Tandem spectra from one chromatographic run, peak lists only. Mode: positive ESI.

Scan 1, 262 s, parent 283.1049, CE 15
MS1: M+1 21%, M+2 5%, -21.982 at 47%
105.072 [97]
107.088 [100]
117.068 [56]
122.974 [38]
124.030 [35]
128.062 [79]
129.069 [51]
133.981 [70]
134.096 [46]
138.941 [43]
143.080 [41]
144.099 [40]
147.115 [94]
149.098 [89]
153.067 [34]
161.054 [66]
176.027 [40]
177.046 [56]
178.085 [54]
181.014 [41]
183.013 [50]
183.118 [38]
184.057 [37]
184.944 [54]
185.998 [40]
187.073 [34]
201.859 [93]
202.981 [38]
204.038 [41]
205.070 [38]
209.084 [65]
209.882 [99]
219.102 [91]
226.083 [81]
231.014 [41]
251.987 [49]

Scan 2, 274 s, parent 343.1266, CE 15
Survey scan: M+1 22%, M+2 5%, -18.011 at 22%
109.101 [42]
142.942 [100]
145.031 [46]
146.097 [54]
150.912 [42]
159.094 [38]
162.102 [40]
166.948 [42]
168.102 [54]
168.940 [58]
172.985 [50]
180.094 [50]
181.019 [44]
181.089 [56]
183.013 [60]
185.061 [60]
188.030 [73]
189.862 [44]
210.050 [38]
211.040 [38]
213.857 [48]
214.046 [94]
220.929 [67]
226.903 [67]
230.059 [71]
232.056 [42]
235.919 [44]
241.848 [87]
244.944 [52]
259.824 [50]
260.989 [85]
279.732 [46]
282.128 [42]
299.169 [75]
301.067 [44]
325.121 [71]

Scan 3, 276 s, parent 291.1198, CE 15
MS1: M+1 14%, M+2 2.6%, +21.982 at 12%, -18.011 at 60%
101.855 [47]
109.991 [89]
115.864 [54]
125.096 [44]
126.868 [48]
135.078 [40]
150.855 [56]
151.047 [49]
158.127 [44]
162.972 [78]
163.918 [41]
170.109 [46]
171.205 [65]
171.875 [60]
178.035 [57]
182.163 [60]
194.862 [68]
201.111 [63]
201.166 [44]
201.858 [68]
204.848 [44]
211.885 [46]
213.081 [65]
215.034 [46]
215.958 [62]
225.802 [57]
231.205 [59]
232.801 [44]
236.085 [46]
242.867 [59]
261.210 [78]
273.115 [100]
276.012 [81]
281.074 [63]
286.022 [52]
286.173 [98]

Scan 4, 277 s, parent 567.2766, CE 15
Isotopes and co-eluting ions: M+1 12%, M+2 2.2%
120.956 [17]
137.068 [5]
182.060 [5]
192.032 [5]
205.066 [4]
213.118 [4]
217.033 [4]
238.952 [5]
239.035 [4]
301.891 [9]
329.001 [6]
333.099 [7]
347.216 [7]
357.190 [9]
371.060 [4]
373.233 [11]
391.196 [6]
391.242 [91]
391.248 [100]
392.127 [6]
392.143 [4]
392.245 [23]
392.252 [12]
394.183 [10]
397.128 [6]
399.742 [6]
400.008 [6]
405.381 [6]
416.791 [5]
431.165 [5]
438.201 [9]
443.743 [6]
456.118 [5]
473.153 [5]
497.760 [6]
567.277 [17]

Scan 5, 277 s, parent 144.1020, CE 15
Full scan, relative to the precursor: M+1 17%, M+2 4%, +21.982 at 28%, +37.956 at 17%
103.958 [33]
104.013 [12]
117.072 [18]
118.065 [22]
120.078 [17]
130.066 [17]
130.075 [15]
132.058 [15]
133.053 [34]
144.104 [100]

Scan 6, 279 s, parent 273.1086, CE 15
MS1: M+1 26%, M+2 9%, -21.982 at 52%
105.071 [35]
112.981 [61]
117.066 [36]
119.083 [83]
123.044 [42]
129.072 [77]
131.083 [77]
132.903 [100]
132.906 [35]
133.978 [40]
134.073 [50]
135.034 [75]
139.866 [56]
144.083 [38]
149.916 [35]
151.090 [67]
151.993 [50]
158.086 [58]
159.082 [42]
161.133 [35]
169.105 [69]
172.862 [48]
180.094 [50]
180.875 [36]
186.027 [50]
189.942 [35]
191.938 [37]
198.133 [40]
212.872 [36]
218.897 [42]
221.095 [36]
226.006 [58]
235.058 [48]
239.877 [36]
241.060 [56]
256.159 [48]

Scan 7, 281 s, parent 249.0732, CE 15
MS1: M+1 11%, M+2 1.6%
107.050 [5]
110.976 [8]
115.955 [10]
116.058 [8]
122.974 [6]
126.948 [11]
129.069 [6]
132.904 [51]
133.911 [16]
135.114 [7]
138.090 [7]
139.008 [7]
148.917 [7]
149.907 [100]
150.913 [14]
151.905 [6]
151.909 [8]
151.915 [8]
151.923 [6]
154.065 [9]
157.081 [9]
158.078 [5]
165.003 [7]
167.918 [61]
167.926 [14]
168.927 [17]
169.914 [6]
173.058 [11]
175.113 [6]
178.907 [5]
179.069 [11]
185.927 [6]
189.869 [5]
190.154 [9]
190.937 [11]
204.106 [6]

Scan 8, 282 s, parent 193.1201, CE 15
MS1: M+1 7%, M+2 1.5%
107.047 [59]
108.084 [100]
113.989 [41]
114.968 [51]
118.919 [42]
126.996 [84]
144.057 [86]
152.066 [45]
160.076 [76]
161.097 [65]
164.971 [53]
166.073 [43]
176.057 [65]
178.076 [81]

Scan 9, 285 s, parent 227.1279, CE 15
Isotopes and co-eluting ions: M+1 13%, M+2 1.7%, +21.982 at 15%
100.051 [23]
100.958 [15]
115.057 [14]
120.087 [19]
120.957 [16]
121.066 [100]
122.072 [48]
128.069 [31]
130.923 [20]
131.049 [16]
131.074 [14]
133.908 [19]
134.999 [31]
142.088 [42]
143.085 [26]
145.100 [22]
148.925 [21]
148.991 [14]
149.073 [14]
149.905 [42]
149.909 [39]
150.913 [14]
151.042 [20]
156.961 [14]
159.090 [20]
159.994 [26]
160.911 [14]
165.052 [18]
166.033 [32]
167.918 [17]
168.925 [36]
171.989 [26]
188.959 [34]
197.065 [18]
199.073 [15]
219.008 [79]

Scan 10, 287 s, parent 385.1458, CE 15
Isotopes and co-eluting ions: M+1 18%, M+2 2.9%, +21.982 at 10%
114.039 [38]
123.075 [44]
133.099 [60]
135.095 [51]
161.029 [40]
164.081 [49]
166.077 [53]
173.999 [38]
194.972 [69]
209.120 [40]
210.055 [55]
210.995 [76]
218.897 [47]
218.994 [49]
222.158 [51]
223.086 [55]
237.291 [38]
246.840 [47]
247.055 [38]
251.098 [78]
252.109 [75]
253.052 [44]
262.860 [93]
270.043 [45]
287.848 [45]
295.018 [58]
301.078 [42]
311.046 [44]
320.977 [40]
327.043 [100]
344.788 [47]
356.034 [51]
367.388 [58]
373.050 [40]
381.385 [55]
383.039 [44]

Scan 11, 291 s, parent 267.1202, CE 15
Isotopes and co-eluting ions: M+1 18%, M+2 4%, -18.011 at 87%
111.025 [22]
115.057 [16]
119.083 [20]
121.100 [15]
128.062 [29]
132.904 [36]
136.064 [38]
143.069 [14]
147.997 [23]
148.923 [19]
151.073 [14]
151.904 [16]
153.057 [76]
155.083 [15]
159.113 [15]
163.063 [38]
166.082 [14]
166.934 [23]
167.072 [18]
168.922 [21]
169.047 [18]
169.103 [16]
179.038 [15]
182.090 [21]
184.885 [31]
191.069 [29]
192.914 [16]
205.053 [24]
205.110 [14]
207.086 [19]
209.084 [21]
213.019 [26]
234.063 [16]
248.830 [23]
253.197 [34]
267.118 [100]

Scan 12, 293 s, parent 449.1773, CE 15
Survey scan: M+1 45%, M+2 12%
114.951 [1]
115.054 [1]
123.044 [2]
133.066 [1]
147.042 [2]
151.100 [1]
152.105 [1]
161.059 [1]
162.067 [1]
171.045 [2]
184.027 [1]
184.936 [1]
188.016 [1]
189.055 [16]
200.890 [2]
217.036 [1]
248.726 [1]
266.920 [1]
274.139 [5]
274.146 [10]
275.145 [1]
275.152 [1]
276.158 [2]
280.688 [1]
286.116 [1]
289.071 [1]
299.785 [1]
303.944 [1]
306.711 [1]
317.360 [1]
358.376 [1]
359.155 [1]
379.413 [1]
417.786 [1]
428.273 [1]
449.177 [100]

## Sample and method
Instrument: Waters SYNAPT G2-S
